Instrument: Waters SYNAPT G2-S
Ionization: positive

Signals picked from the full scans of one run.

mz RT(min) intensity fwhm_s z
445.087 1.94 1.6e2 22 -
715.171 1.94 1.1e2 15 -
157.968 1.98 2.2e2 39 -
699.239 1.98 1.8e2 17 -
440.217 2.01 2.3e2 20 -
167.958 2.01 2.2e2 18 -
846.288 2.01 2.1e2 11 -
1059.327 2.01 1.8e2 23 -
332.961 2.01 1.5e2 11 -
853.201 2.04 2.2e2 24 -
394.445 2.04 1.9e2 48 -
571.611 2.08 2.1e2 69 -
360.962 2.08 1.8e2 23 -
207.028 2.11 2.3e2 48 -
431.090 2.11 2.0e2 31 -
358.966 2.11 2.0e2 24 -
947.309 2.11 1.7e2 15 -
118.079 2.11 1.6e2 26 -
363.373 2.11 1.4e2 16 -
191.139 2.16 2.3e2 13 -
233.068 2.16 2.0e2 17 -
125.074 2.16 2.0e2 35 -
505.116 2.16 1.6e2 17 -
694.200 2.20 1.9e2 13 -
260.954 2.23 2.4e2 19 -
715.180 2.23 1.9e2 15 -
333.033 2.23 1.4e2 19 -
226.967 2.26 2.2e2 18 -
773.265 2.26 2.2e2 26 -
327.199 2.26 1.4e2 24 -
177.942 2.35 2.4e2 13 -
221.081 2.35 2.3e2 26 -
213.236 2.35 2.2e2 28 -
376.361 2.35 1.8e2 24 -
1133.364 2.35 1.7e2 22 -
103.948 2.35 1.6e2 19 -
165.959 2.35 1.5e2 48 -
100.105 2.38 2.0e2 112 -
344.277 2.38 1.8e2 17 -
503.110 2.41 2.1e2 19 -
170.091 2.41 1.7e2 35 -
266.997 2.41 1.5e2 13 -
358.963 2.45 1.8e2 30 -
707.155 2.45 1.4e2 17 -
242.270 2.45 1.3e2 19 -
154.116 2.57 2.1e2 18 -
780.176 2.57 2.0e2 56 -
159.002 2.57 1.8e2 33 -
151.091 2.57 1.5e2 44 -
445.090 2.57 1.4e2 21 -
430.446 2.57 1.4e2 17 -
762.229 2.60 2.0e2 15 -
429.247 2.60 1.6e2 39 -
1132.348 2.63 2.1e2 26 -
927.224 2.63 2.0e2 55 -
164.122 2.63 2.0e2 18 -
522.607 2.63 1.6e2 9 -
781.169 2.66 1.9e2 19 -
333.077 2.66 1.9e2 13 -
753.261 2.70 1.7e2 22 -
1023.346 2.70 1.1e2 17 -
253.140 2.73 2.1e2 30 -
91.047 2.73 2.1e2 56 -
327.199 2.73 1.3e2 17 -
283.048 2.78 2.3e2 13 -
948.319 2.78 2.3e2 34 -
530.539 2.78 2.2e2 20 -
376.356 2.82 2.2e2 20 -
1059.350 2.85 2.1e2 22 -
537.498 2.85 1.3e2 13 -
242.944 2.88 1.4e2 8 -
773.260 2.92 2.1e2 41 -
179.029 2.92 2.0e2 68 -
332.378 2.92 1.6e2 22 -
372.310 2.92 1.5e2 31 -
787.280 2.92 1.4e2 18 -
136.914 2.92 1.4e2 24 -
221.078 2.95 1.7e2 15 -
489.064 2.95 1.2e2 11 -
104.984 3.00 2.0e2 14 -
440.218 3.00 1.4e2 13 -
211.140 3.00 1.3e2 26 -
282.052 3.04 2.2e2 22 -
196.865 3.04 2.0e2 13 -
408.366 3.04 1.5e2 18 -
400.346 3.04 1.4e2 18 -
233.067 3.07 1.8e2 11 -
176.870 3.07 1.8e2 32 -
103.948 3.10 1.5e2 13 -
873.291 3.13 2.2e2 35 -
431.091 3.13 2.0e2 20 -
530.542 3.19 1.6e2 22 -
327.384 3.19 1.4e2 11 -
142.969 3.22 2.3e2 20 -
259.280 3.22 1.9e2 24 -
214.949 3.25 2.2e2 22 -
871.744 3.25 1.2e2 20 -
422.476 3.28 2.2e2 19 -
332.995 3.32 1.8e2 21 -
1022.349 3.32 1.7e2 35 -
590.439 3.35 1.8e2 20 -
722.529 3.35 1.6e2 35 -
321.134 3.35 1.4e2 20 -
286.308 3.40 2.0e2 18 -
763.231 3.40 1.6e2 19 -
270.101 3.44 2.0e2 34 -
528.523 3.44 1.9e2 15 -
817.700 3.44 1.6e2 35 -
187.121 3.44 1.3e2 30 -
721.526 3.47 1.9e2 23 -
219.184 3.47 1.3e2 13 -
539.177 3.50 1.9e2 19 -
994.326 3.50 1.4e2 15 -
228.263 3.50 1.4e2 23 -
114.886 3.50 1.1e2 15 -
240.231 3.53 2.1e2 15 -
237.076 3.53 2.0e2 18 -
151.091 3.53 1.8e2 17 -
947.312 3.53 1.6e2 17 -
333.013 3.53 1.3e2 18 -
332.915 3.57 2.3e2 19 -
283.046 3.62 1.4e2 17 -
333.066 3.62 1.3e2 17 -
332.955 3.65 2.0e2 22 -
1021.343 3.65 2.0e2 22 -
368.427 3.65 1.9e2 19 -
519.149 3.65 1.8e2 18 -
539.248 3.65 1.5e2 41 -
84.988 3.65 1.4e2 19 -
530.536 3.65 1.4e2 63 -
253.140 3.69 2.2e2 19 -
125.020 3.69 2.1e2 15 -
153.106 3.69 1.9e2 15 -
517.256 3.69 1.5e2 46 -
170.089 3.69 1.4e2 17 -
522.605 3.69 1.4e2 15 -
1133.366 3.72 2.3e2 67 -
663.469 3.72 2.1e2 15 -
282.049 3.72 2.0e2 13 -
91.046 3.72 1.5e2 17 -
985.301 3.75 2.1e2 20 -
261.131 3.78 2.1e2 37 -
277.102 3.78 1.7e2 39 -
394.444 3.78 1.5e2 42 -
233.071 3.84 2.0e2 16 -
365.106 3.84 1.6e2 26 -
416.041 3.84 1.6e2 26 -
781.178 3.87 2.1e2 48 -
284.292 3.87 1.8e2 32 -
753.261 3.87 1.7e2 18 -
240.227 3.87 1.5e2 13 -
332.977 3.90 2.1e2 13 -
371.068 3.90 2.0e2 52 -
846.733 3.90 1.4e2 22 -
1060.330 3.94 2.0e2 18 -
705.155 3.94 2.0e2 13 -
256.261 3.94 1.8e2 21 -
215.249 3.94 1.6e2 14 -
364.321 3.94 1.4e2 30 -
332.594 3.94 1.2e2 13 -
365.159 3.97 2.3e2 57 -
897.760 3.97 2.1e2 13 -
151.091 4.02 1.9e2 24 -
429.245 4.02 1.8e2 40 -
721.528 4.09 2.2e2 34 -
927.224 4.09 2.2e2 30 -
338.341 4.09 1.7e2 17 -
316.250 4.09 1.5e2 15 -
270.098 4.12 2.0e2 35 -
694.204 4.12 1.7e2 18 -
335.338 4.15 2.3e2 15 -
876.294 4.15 1.6e2 22 -
332.934 4.15 1.5e2 22 -
297.043 4.18 2.2e2 15 -
505.116 4.18 2.0e2 15 -
343.017 4.18 1.4e2 20 -
368.426 4.24 2.3e2 19 -
187.121 4.24 1.8e2 33 -
120.975 4.24 1.7e2 18 -
239.146 4.24 1.5e2 13 -
409.284 4.27 2.3e2 28 -
179.030 4.27 1.6e2 19 -
125.018 4.27 1.6e2 20 -
260.183 4.27 1.4e2 15 -
831.714 4.30 1.6e2 20 -
564.370 4.30 1.4e2 16 -
237.075 4.37 2.0e2 40 -
1133.363 4.37 1.8e2 37 -
140.087 4.37 1.7e2 28 -
832.715 4.40 1.1e2 33 -
374.342 4.40 1.0e2 16 -
196.864 4.46 2.2e2 27 -
772.261 4.46 1.8e2 29 -
346.346 4.49 1.9e2 16 -
429.247 4.49 1.9e2 33 -
1002.251 4.49 1.6e2 26 -
332.306 4.52 2.3e2 11 -
371.231 4.55 2.3e2 41 -
985.306 4.55 1.8e2 13 1
270.101 4.55 1.7e2 20 -
923.782 4.55 1.5e2 22 -
133.079 4.59 2.1e2 46 -
503.112 4.59 2.0e2 22 -
460.491 4.59 2.0e2 17 -
321.131 4.59 1.9e2 37 -
349.330 4.59 1.7e2 37 -
333.050 4.59 1.5e2 16 -
432.286 4.64 1.9e2 28 -
488.521 4.67 1.9e2 20 -
431.094 4.67 1.8e2 26 -
803.673 4.67 1.4e2 9 -
1059.344 4.71 2.4e2 37 -
239.145 4.71 2.1e2 28 -
856.351 4.71 1.7e2 24 -
284.293 4.71 1.6e2 22 -
170.124 4.74 1.8e2 13 -
178.117 4.74 1.8e2 17 -
663.473 4.74 1.6e2 70 -
215.251 4.77 2.2e2 46 -
114.885 4.77 2.0e2 15 -
207.027 4.80 2.1e2 13 -
259.280 4.86 2.3e2 20 -
233.070 4.86 1.7e2 22 -
170.091 4.89 2.1e2 19 -
277.102 4.92 2.0e2 28 -
374.380 4.92 1.4e2 13 -
927.225 4.99 2.1e2 22 -
191.137 4.99 2.0e2 32 -
243.284 4.99 1.9e2 44 -
362.308 5.02 1.5e2 24 -
871.744 5.07 2.1e2 37 -
366.412 5.07 2.0e2 42 -
211.139 5.11 2.1e2 41 -
130.152 5.14 2.1e2 28 -
333.048 5.14 1.5e2 20 -
177.106 5.17 2.2e2 30 -
721.532 5.17 2.2e2 35 -
207.028 5.17 1.8e2 29 -
166.100 5.17 1.5e2 28 -
177.122 5.20 1.6e2 13 -
1133.368 5.24 2.0e2 31 -
282.052 5.24 1.9e2 22 -
1022.349 5.24 1.8e2 24 -
846.729 5.24 1.6e2 29 -
260.182 5.24 1.3e2 11 -
376.364 5.29 2.3e2 26 -
781.174 5.32 2.2e2 40 -
270.100 5.32 1.8e2 24 -
363.374 5.32 1.5e2 21 -
613.203 5.36 2.2e2 11 -
171.144 5.36 2.1e2 57 -
283.045 5.36 1.9e2 21 -
528.523 5.36 1.7e2 13 -
327.380 5.39 2.0e2 11 -
382.257 5.39 1.8e2 22 -
854.204 5.39 1.4e2 17 -
318.279 5.42 2.0e2 47 -
445.124 5.42 1.4e2 20 -
192.118 5.42 1.3e2 13 -
817.685 5.48 2.2e2 18 -
365.161 5.48 1.8e2 48 -
256.263 5.48 1.5e2 18 -
789.659 5.48 1.5e2 30 -
923.777 5.51 1.8e2 43 -
217.102 5.51 1.8e2 22 -
284.295 5.54 1.6e2 16 -
453.217 5.54 1.5e2 22 -
230.136 5.54 1.2e2 26 -
332.309 5.57 2.3e2 45 -
239.146 5.57 2.1e2 20 -
272.253 5.57 1.6e2 16 -
144.920 5.61 2.0e2 87 -
1131.381 5.61 2.0e2 21 -
338.342 5.61 1.4e2 18 -
874.294 5.64 2.2e2 37 -
432.284 5.69 1.6e2 18 -
722.531 5.69 1.2e2 21 -
590.441 5.73 2.1e2 18 -
917.734 5.73 1.5e2 29 -
270.312 5.76 2.2e2 50 -
366.413 5.76 2.0e2 28 -
843.694 5.76 1.5e2 13 -
371.068 5.76 1.5e2 45 -
837.262 5.79 2.2e2 28 -
233.071 5.79 1.5e2 35 -
985.304 5.82 2.4e2 35 -
763.252 5.82 1.5e2 24 -
120.974 5.86 2.2e2 20 -
546.412 5.86 1.4e2 13 -
178.867 5.86 1.2e2 26 -
277.102 5.91 2.2e2 50 -
371.229 5.94 2.0e2 32 -
689.219 5.94 1.6e2 19 -
753.261 5.97 2.0e2 42 -
269.301 5.97 1.9e2 33 -
556.272 5.97 1.8e2 24 -
501.291 5.97 1.7e2 35 -
89.052 5.97 1.7e2 15 -
368.428 5.97 1.5e2 17 -
327.381 6.01 2.0e2 24 -
330.315 6.01 1.3e2 13 -
102.084 6.04 2.0e2 22 -
128.111 6.04 1.9e2 35 -
162.106 6.07 2.4e2 81 -
82.991 6.07 1.6e2 24 -
818.704 6.07 1.2e2 18 -
286.308 6.13 2.0e2 50 -
211.139 6.13 1.7e2 24 -
895.744 6.13 1.3e2 17 -
91.047 6.16 2.0e2 37 -
711.233 6.16 2.0e2 59 -
217.099 6.16 1.6e2 26 -
614.197 6.16 1.5e2 26 -
732.159 6.19 2.0e2 37 -
920.755 6.22 1.8e2 20 -
239.145 6.22 1.7e2 26 -
59.052 6.22 1.6e2 21 -
590.439 6.22 1.2e2 18 -
342.019 6.26 1.8e2 35 -
546.411 6.26 1.7e2 19 -
284.290 6.26 1.3e2 13 -
125.075 6.31 2.2e2 13 -
215.253 6.31 2.1e2 19 -
422.477 6.31 1.6e2 26 -
1134.367 6.31 1.2e2 24 -
551.641 6.38 2.2e2 35 -
261.129 6.38 2.2e2 43 -
277.099 6.41 1.8e2 24 -
376.359 6.41 1.8e2 20 -
869.731 6.44 2.1e2 111 -
873.761 6.44 2.0e2 26 -
721.530 6.44 1.9e2 16 -
104.100 6.44 1.7e2 28 -
162.893 6.47 2.2e2 18 -
871.734 6.47 1.5e2 13 -
223.061 6.47 1.4e2 17 -
354.287 6.47 1.1e2 19 -
269.300 6.53 2.1e2 15 -
764.234 6.56 2.2e2 26 -
366.411 6.56 1.4e2 13 -
132.095 6.56 1.3e2 15 -
831.718 6.59 1.9e2 19 -
539.251 6.59 1.8e2 22 -
300.288 6.59 1.8e2 11 -
120.975 6.59 1.2e2 22 -
139.908 6.63 2.1e2 63 -
460.482 6.63 1.9e2 26 -
1060.344 6.63 1.4e2 17 -
342.019 6.66 1.8e2 22 -
504.116 6.69 2.0e2 70 -
897.761 6.69 1.9e2 28 -
551.644 6.69 1.9e2 9 -
225.156 6.69 1.3e2 22 -
817.690 6.75 2.2e2 11 -
362.307 6.75 2.0e2 98 -
732.168 6.75 1.8e2 17 -
457.276 6.78 2.4e2 20 -
608.396 6.78 2.2e2 13 -
693.197 6.78 2.2e2 31 -
296.064 6.78 2.0e2 19 -
895.742 6.78 1.9e2 30 -
327.379 6.78 1.4e2 18 -
261.127 6.84 2.3e2 33 -
89.052 6.84 2.2e2 65 -
91.046 6.84 1.9e2 28 -
129.095 6.84 1.9e2 19 -
445.125 6.84 1.7e2 22 -
316.285 6.88 2.0e2 15 -
332.358 6.88 1.9e2 17 -
300.288 6.88 1.7e2 20 -
184.191 6.88 1.3e2 13 -
501.290 6.88 1.2e2 18 -
432.286 6.93 2.1e2 33 -
197.122 6.93 1.6e2 15 -
151.091 6.96 2.3e2 41 -
125.076 6.96 2.2e2 17 -
170.122 6.96 2.2e2 79 -
689.219 6.96 1.9e2 22 -
215.252 6.99 1.9e2 35 -
179.029 6.99 1.8e2 17 -
732.162 7.03 2.2e2 33 -
721.524 7.03 1.9e2 24 -
128.110 7.03 1.5e2 41 -
546.408 7.06 1.8e2 26 -
83.078 7.09 2.3e2 26 -
431.091 7.09 2.2e2 43 -
346.348 7.09 1.8e2 20 -
259.280 7.15 2.3e2 16 -
895.750 7.15 1.6e2 13 -
221.081 7.18 2.2e2 83 -
343.293 7.18 1.7e2 15 -
779.176 7.18 1.4e2 19 -
560.335 7.21 2.0e2 28 -
200.233 7.21 1.5e2 22 -
409.185 7.24 1.9e2 24 -
871.746 7.24 1.6e2 15 -
859.742 7.24 1.5e2 17 -
829.702 7.24 1.4e2 46 -
207.027 7.28 2.3e2 16 -
910.276 7.28 1.8e2 17 -
